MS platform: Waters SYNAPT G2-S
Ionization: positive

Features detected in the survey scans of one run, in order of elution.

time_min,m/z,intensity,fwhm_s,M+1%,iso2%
1.61,683.988,9.7e2,29,-,-
1.61,225.967,8.3e2,21,-,-
1.61,104.071,6.5e2,16,-,-
1.69,106.029,5.9e3,24,-,-
1.69,289.040,4.4e3,21,-,-
1.69,674.092,4.3e3,34,-,-
1.69,326.122,2.4e3,36,-,-
1.69,336.107,2.1e3,29,-,-
1.69,696.046,1.6e3,34,-,-
1.69,124.039,1.3e3,55,-,-
1.69,698.051,1.3e3,26,-,-
1.69,348.168,1.2e3,55,-,-
1.69,248.032,8.2e2,21,-,-
1.69,575.131,7.5e2,21,-,-
1.69,152.032,5.1e2,21,-,-
1.75,204.134,7.9e3,41,12,-
1.75,675.073,3.9e3,34,53,58
1.75,691.058,3.6e3,34,46,-
1.75,680.102,3.2e3,38,-,-
1.75,189.076,3.1e3,29,-,-
1.75,674.068,2.8e3,17,-,-
1.75,215.139,2.7e3,29,-,-
1.75,711.039,2.7e3,17,-,-
1.75,696.067,2.2e3,33,-,-
1.75,605.048,2.1e3,33,-,-
1.75,241.154,2.0e3,67,-,-
1.75,242.062,1.9e3,29,-,-
1.75,300.997,7.2e2,29,-,-
1.75,482.093,7.2e2,21,-,-
1.83,262.090,4.9e3,21,-,-
1.83,353.134,4.7e3,29,31,-
1.83,671.073,3.5e3,29,33,-
1.83,507.099,2.9e3,29,-,-
1.83,230.186,2.6e3,29,-,-
1.83,278.065,2.6e3,24,-,-
1.83,218.065,1.8e3,24,-,-
1.83,298.051,1.8e3,58,-,-
1.83,231.082,1.3e3,21,-,-
1.83,660.095,1.1e3,21,-,-
1.83,662.073,1.0e3,29,-,-
1.83,687.056,7.6e2,24,-,-
1.89,695.066,5.0e3,43,40,-
1.89,227.139,3.7e3,17,-,-
1.89,617.125,2.1e3,29,-,-
1.89,664.076,1.9e3,38,-,-
1.89,705.028,1.7e3,33,-,-
1.89,274.103,1.7e3,29,-,-
1.89,611.139,1.5e3,24,-,-
1.89,164.056,1.4e3,16,-,-
1.89,680.568,1.2e3,38,-,-
1.89,635.102,1.2e3,21,-,-
1.89,618.112,1.2e3,24,-,-
1.89,699.047,1.0e3,21,-,-
1.89,191.047,9.8e2,29,-,-
1.89,614.306,9.2e2,21,-,-
1.89,724.026,8.9e2,34,-,-
1.89,614.483,7.2e2,21,-,-
1.97,381.087,9.2e3,26,28,-
1.97,299.568,8.8e3,26,19,-
1.97,689.056,8.6e3,38,40,-
1.97,466.105,7.0e3,29,18,-
1.97,276.566,6.8e3,29,28,-
1.97,308.583,6.8e3,29,35,-
1.97,211.020,6.5e3,29,-,-
1.97,224.053,4.9e3,29,25,-
1.97,245.059,4.7e3,34,-,-
1.97,288.064,4.4e3,33,-,-
1.97,467.088,4.3e3,29,-,-
1.97,306.075,4.1e3,29,-,-
1.97,344.088,4.0e3,21,-,-
1.97,265.030,3.8e3,29,-,-
1.97,674.077,3.7e3,38,-,-
1.97,233.059,3.6e3,34,-,-
1.97,261.534,3.6e3,33,-,-
1.97,267.554,3.4e3,29,-,-
1.97,213.123,3.4e3,33,-,-
1.97,322.107,3.3e3,21,-,-
1.97,270.566,3.2e3,29,-,-
1.97,550.125,3.0e3,46,-,-
1.97,162.022,2.6e3,29,-,-
1.97,185.038,2.4e3,33,-,-
1.97,237.134,2.4e3,16,-,-
1.97,140.016,2.4e3,26,-,-
1.97,522.067,2.4e3,24,-,-
1.97,658.583,2.3e3,16,51,-
1.97,340.061,2.2e3,29,-,-
1.97,193.064,2.2e3,21,-,-
1.97,378.008,2.1e3,29,-,-
1.97,697.052,2.1e3,21,-,-
1.97,145.061,1.9e3,29,-,-
1.97,370.120,1.9e3,24,-,-
1.97,335.066,1.8e3,53,-,-
1.97,475.093,1.8e3,26,-,-
1.97,211.071,1.7e3,29,-,-
1.97,426.244,1.6e3,24,-,-
1.97,256.093,1.5e3,33,-,-
1.97,362.008,1.5e3,38,-,-
1.97,500.245,1.3e3,43,-,-
1.97,679.062,1.1e3,24,-,-
1.97,474.167,1.1e3,16,-,-
1.97,252.049,1.0e3,24,-,-
1.97,288.538,9.4e2,21,-,-
1.97,452.247,8.8e2,21,-,-
1.97,703.052,8.5e2,29,-,-
1.97,339.054,8.2e2,43,-,-
1.97,272.172,7.4e2,21,-,-
1.97,400.062,6.6e2,34,-,-
2.03,688.050,9.0e3,38,-,-
2.03,350.180,7.5e3,21,-,-
2.03,318.073,7.3e3,29,30,-
2.03,344.145,7.2e3,12,-,-
2.03,238.051,6.3e3,29,-,-
2.03,695.072,6.0e3,50,-,-
2.03,209.005,5.8e3,29,-,-
2.03,421.083,5.6e3,33,28,-
2.03,261.053,5.5e3,29,-,-
2.03,278.131,5.1e3,21,-,-
2.03,334.042,4.7e3,29,32,-
2.03,292.201,4.2e3,17,-,-
2.03,199.071,4.0e3,29,-,-
2.03,298.077,3.8e3,26,-,-
2.03,675.084,3.8e3,21,-,-
2.03,670.076,3.3e3,34,-,-
2.03,173.128,3.2e3,29,-,-
2.03,335.041,3.1e3,29,-,-
2.03,142.050,2.8e3,29,-,-
2.03,243.561,2.3e3,26,-,-
2.03,176.037,2.2e3,29,-,-
2.03,664.071,2.2e3,38,62,-
2.03,142.032,2.1e3,26,-,-
2.03,238.093,2.1e3,21,-,-
2.03,605.054,2.0e3,17,-,-
2.03,361.001,2.0e3,29,-,-
2.03,345.029,1.9e3,38,-,-
2.03,693.057,1.9e3,29,-,-
2.03,360.061,1.9e3,16,-,-
2.03,655.101,1.9e3,16,-,-
2.03,670.174,1.8e3,26,-,-
2.03,181.060,1.7e3,29,-,-
2.03,260.561,1.7e3,24,-,-
2.03,672.582,1.6e3,29,54,-
2.03,338.044,1.6e3,17,-,-
2.03,330.073,1.6e3,21,-,-
2.03,102.055,1.6e3,33,-,-
2.03,215.540,1.6e3,29,-,-
2.03,247.057,1.5e3,34,-,-
2.03,294.540,1.5e3,29,-,-
2.03,297.544,1.5e3,29,-,-
2.03,131.044,1.5e3,29,-,-
2.03,260.075,1.4e3,24,-,-
2.03,170.027,1.3e3,38,-,-
2.03,336.039,1.2e3,33,-,-
2.03,219.559,1.2e3,21,-,-
2.03,215.047,1.1e3,16,-,-
2.03,681.100,1.1e3,46,-,-
2.03,278.572,1.1e3,33,-,-
2.03,614.254,1.1e3,21,-,-
2.03,302.526,9.6e2,26,-,-
2.03,614.052,9.2e2,24,-,-
2.03,444.030,9.2e2,87,-,-
2.03,701.045,9.0e2,21,-,-
2.03,246.564,8.7e2,16,-,-
2.03,227.048,8.1e2,29,-,-
2.03,520.115,8.1e2,21,-,-
2.03,163.116,7.7e2,38,-,-
2.03,173.081,7.6e2,50,-,-
2.03,132.078,6.8e2,49,-,-
2.09,402.125,6.1e3,26,17,-
2.09,232.154,5.4e3,62,16,-
2.09,366.128,3.3e3,16,-,-
2.09,711.030,2.2e3,21,47,47
2.09,717.052,1.9e3,29,-,-
2.09,353.015,1.9e3,33,38,-
2.09,346.038,1.2e3,17,-,-
2.09,503.254,1.2e3,17,-,-
2.09,677.562,1.2e3,17,126,-
2.09,332.110,1.1e3,17,-,-
2.09,684.076,1.0e3,29,-,-
2.09,319.060,9.6e2,33,-,-
2.09,808.001,9.4e2,46,-,-
2.18,258.133,5.1e3,33,13,-
2.18,701.084,2.9e3,43,25,-
2.18,268.049,2.6e3,50,-,-
2.18,132.102,1.2e3,58,-,-
2.18,367.109,7.5e2,29,-,-
2.18,203.223,6.5e2,49,-,-
2.18,574.090,6.3e2,17,-,-
2.23,316.136,5.9e3,34,14,-
2.23,280.093,5.6e3,34,-,-
2.23,230.138,3.9e3,29,-,-
2.23,122.024,2.7e3,17,-,-
2.23,159.113,2.1e3,22,-,-
2.23,371.098,1.9e3,24,-,-
2.23,296.064,1.7e3,17,-,-
2.23,159.066,1.6e3,29,-,-
2.23,842.255,1.5e3,50,-,-
2.23,819.164,1.4e3,29,46,-
2.23,149.021,1.1e3,17,-,-
2.23,163.061,1.1e3,17,-,-
2.23,127.039,1.0e3,34,-,-
2.23,477.070,9.7e2,25,-,-
2.23,204.056,9.4e2,54,-,-
2.23,284.098,8.8e2,17,-,-
2.23,526.170,7.7e2,24,-,-
2.23,248.033,6.9e2,24,-,-
2.23,661.000,5.4e2,20,-,-
2.32,408.093,4.9e3,24,-,-
2.32,455.088,1.8e3,33,-,-
2.32,361.092,1.7e3,24,-,-
2.32,828.119,1.7e3,24,-,-
2.32,535.186,1.3e3,25,-,-
2.32,169.986,1.2e3,34,-,-
2.32,839.246,1.1e3,46,-,-
2.32,389.071,1.0e3,17,-,-
2.32,193.930,7.9e2,133,-,-
2.32,529.161,7.0e2,29,-,-
2.32,191.040,6.9e2,29,-,-
2.32,272.064,6.8e2,24,-,-
2.32,143.032,6.5e2,29,-,-
2.38,370.097,9.2e3,29,37,-
2.38,797.191,7.9e3,29,30,15
2.38,136.039,7.4e3,20,-,-
2.38,175.048,6.1e3,20,-,-
2.38,390.093,3.3e3,29,35,-
2.38,154.050,2.4e3,17,-,-
2.38,347.089,2.2e3,29,29,-
2.38,305.577,2.0e3,24,-,-
2.38,757.197,1.4e3,24,-,-
2.38,136.931,1.2e3,44,-,-
2.38,204.060,1.2e3,24,-,-
2.38,481.151,1.1e3,20,-,-
2.38,497.123,1.0e3,20,-,-
2.38,332.582,7.5e2,24,-,-
2.38,238.071,7.1e2,17,-,-
2.38,144.981,7.0e2,32,-,-
2.38,268.910,6.8e2,32,-,-
2.38,163.969,6.6e2,20,-,-
2.38,126.022,6.4e2,29,-,-
2.38,658.115,6.3e2,32,-,-
2.46,346.087,8.6e3,29,33,-
2.46,153.066,8.5e3,20,7,-
2.46,245.160,3.5e3,25,-,-
2.46,223.108,2.2e3,29,-,-
2.46,420.154,2.0e3,12,-,-
2.46,813.156,1.8e3,24,-,-
2.46,798.185,1.5e3,29,81,-
2.46,841.155,1.2e3,24,-,-
2.46,281.566,1.2e3,24,-,-
2.46,835.137,1.0e3,24,-,-
2.46,391.092,6.9e2,20,-,-
2.46,386.099,5.4e2,20,-,-
2.46,371.598,5.4e2,20,-,-
2.46,144.065,4.7e2,24,-,-
2.46,169.907,4.2e2,25,-,-
2.52,236.077,8.7e3,17,-,-
2.52,439.046,5.7e3,20,-,-
2.52,445.065,4.6e3,17,-,-
2.52,178.072,2.6e3,17,-,-
2.52,232.063,2.4e3,17,-,-
2.52,424.072,1.9e3,25,-,-
2.52,199.059,1.9e3,17,-,-
2.52,313.085,1.7e3,15,-,-
2.52,296.079,1.6e3,12,-,-
2.52,362.089,1.1e3,20,-,-
2.52,100.957,4.8e2,17,-,-
2.57,201.073,2.0e3,15,-,-
2.57,151.922,1.1e3,37,-,-
2.57,165.066,6.9e2,15,-,-
2.57,208.944,5.6e2,24,-,-
2.57,141.959,5.4e2,32,-,-
2.57,181.932,5.0e2,25,-,-
2.57,201.887,4.1e2,29,-,-
2.66,322.064,6.2e3,17,-,-
2.66,202.107,4.8e3,20,-,-
2.66,191.084,1.5e3,20,-,-
2.66,344.045,1.4e3,20,-,-
2.71,329.025,3.2e3,37,-,-
2.71,381.212,1.7e3,20,-,-
2.71,633.183,1.1e3,29,-,-
2.71,452.248,9.2e2,20,-,-
2.71,224.090,6.6e2,17,-,-
2.80,175.002,5.9e3,29,-,-
2.80,249.978,5.6e3,20,-,-
2.80,603.111,5.3e3,17,-,-
2.80,353.039,3.0e3,25,-,-
2.80,181.010,2.5e3,25,-,-
2.80,525.142,2.0e3,24,-,-
2.80,612.058,1.6e3,17,-,-
2.80,323.006,1.5e3,22,-,-
2.80,275.992,1.4e3,25,-,-
2.80,225.978,1.4e3,17,-,-
2.80,261.979,1.3e3,17,-,-
2.80,190.965,1.3e3,17,-,-
2.80,137.303,1.1e3,17,-,-
2.80,193.004,1.0e3,17,-,-
2.80,253.973,9.3e2,22,-,-
2.80,205.019,9.0e2,17,-,-
2.80,630.071,6.8e2,29,-,-
2.86,262.986,9.1e3,20,-,-
2.86,621.118,9.1e3,20,-,-
2.86,591.083,8.7e3,13,28,21
2.86,140.068,6.2e3,63,-,-
2.86,311.030,6.0e3,17,-,-
2.86,510.192,5.5e3,21,-,-
2.86,327.595,4.7e3,20,38,-
2.86,174.992,4.3e3,20,-,-
2.86,327.002,4.3e3,17,-,-
2.86,742.198,3.9e3,17,-,-
2.86,191.972,3.5e3,20,-,-
2.86,120.019,3.4e3,20,-,-
2.86,156.019,3.3e3,17,-,-
2.86,208.975,3.0e3,20,-,-
2.86,284.098,2.5e3,17,-,-
2.86,236.969,2.5e3,25,-,-
2.86,192.980,2.1e3,20,-,-
2.86,250.985,1.8e3,17,-,-
2.86,321.998,1.6e3,20,-,-
2.86,601.090,1.2e3,21,-,-
2.86,597.102,1.0e3,17,-,-
2.86,267.988,9.2e2,17,-,-
2.86,137.295,7.2e2,17,-,-
2.86,328.594,6.7e2,17,-,-
2.86,109.050,5.4e2,20,-,-
2.86,668.060,4.5e2,34,-,-
2.94,174.038,5.2e3,21,-,-
2.94,532.174,3.8e3,38,-,-
2.94,438.194,1.4e3,24,-,-
2.94,239.104,8.0e2,38,-,-
2.94,136.014,7.4e2,29,-,-
2.94,182.129,5.9e2,29,-,-
3.00,145.050,1.7e3,21,-,-
3.00,371.604,1.5e3,21,-,-
3.00,626.049,9.0e2,29,-,-
3.00,680.111,6.8e2,29,-,-
3.06,365.104,7.6e3,79,-,-
3.06,370.051,6.5e3,16,-,-
3.06,203.052,5.4e3,74,-,-
3.06,152.071,4.7e3,12,-,-
3.06,550.158,3.7e3,12,-,-
3.06,347.093,2.1e3,16,-,-
3.06,468.132,1.9e3,21,-,-
3.06,671.197,1.9e3,16,-,-
3.06,509.147,1.8e3,16,-,-
3.06,385.715,1.8e3,24,59,-
3.06,508.256,8.5e2,58,-,-
3.14,292.201,7.8e3,17,-,-
3.14,173.128,6.2e3,21,-,-
3.14,439.225,4.0e3,29,-,-
3.14,389.130,3.6e3,17,-,-
3.14,297.101,3.4e3,21,-,-
3.14,275.174,3.2e3,21,-,-
3.14,137.107,3.1e3,21,-,-
3.14,349.137,1.3e3,17,-,-
3.14,235.015,1.2e3,29,-,-
3.14,228.119,1.1e3,17,-,-
3.14,175.119,6.3e2,21,-,-
3.14,149.023,6.1e2,29,-,-
3.20,175.008,7.7e3,17,-,-
3.20,149.060,6.7e3,17,-,-
3.20,131.049,4.7e3,17,-,-
3.20,119.072,4.3e3,17,-,-
3.20,204.033,3.2e3,17,-,-
3.20,107.049,2.0e3,17,-,-
3.20,461.207,2.0e3,22,-,-
3.20,666.131,1.9e3,17,-,-
3.20,226.023,1.9e3,17,-,-
3.20,688.109,1.5e3,21,-,-
3.20,507.249,1.4e3,54,-,-
3.20,194.067,1.3e3,21,-,-
3.20,664.114,1.3e3,21,-,-
3.20,656.378,1.2e3,17,-,-
3.20,216.049,1.1e3,38,-,-
3.20,361.195,7.2e2,51,-,-
3.28,328.694,9.3e3,22,-,-
3.28,542.066,6.6e3,17,16,-
3.28,524.055,6.4e3,17,-,-
3.28,428.035,5.8e3,17,-,-
3.28,631.147,4.5e3,14,-,-
3.28,654.052,3.7e3,26,-,-
3.28,232.083,2.8e3,17,-,-
3.28,642.024,2.6e3,21,-,-
3.28,481.954,2.5e3,26,-,-
3.28,648.039,1.6e3,24,-,-
3.28,514.271,1.6e3,29,-,-
3.28,480.948,1.3e3,21,-,-
3.28,369.221,8.9e2,34,-,-
3.34,310.176,3.4e3,21,-,-
3.34,385.255,1.3e3,21,-,-
3.34,407.235,8.2e2,17,-,-
3.34,507.266,5.5e2,29,-,-
3.42,612.296,6.3e3,29,34,-
3.42,159.092,6.0e3,33,-,-
3.42,143.073,5.2e3,33,-,-
3.42,132.081,4.3e3,33,-,-
3.42,634.278,3.2e3,24,-,-
3.42,115.054,2.9e3,29,-,-
3.42,514.764,2.6e3,24,-,-
3.42,484.752,2.2e3,16,-,-
3.42,351.682,1.9e3,43,-,-
3.42,117.058,1.9e3,38,-,-
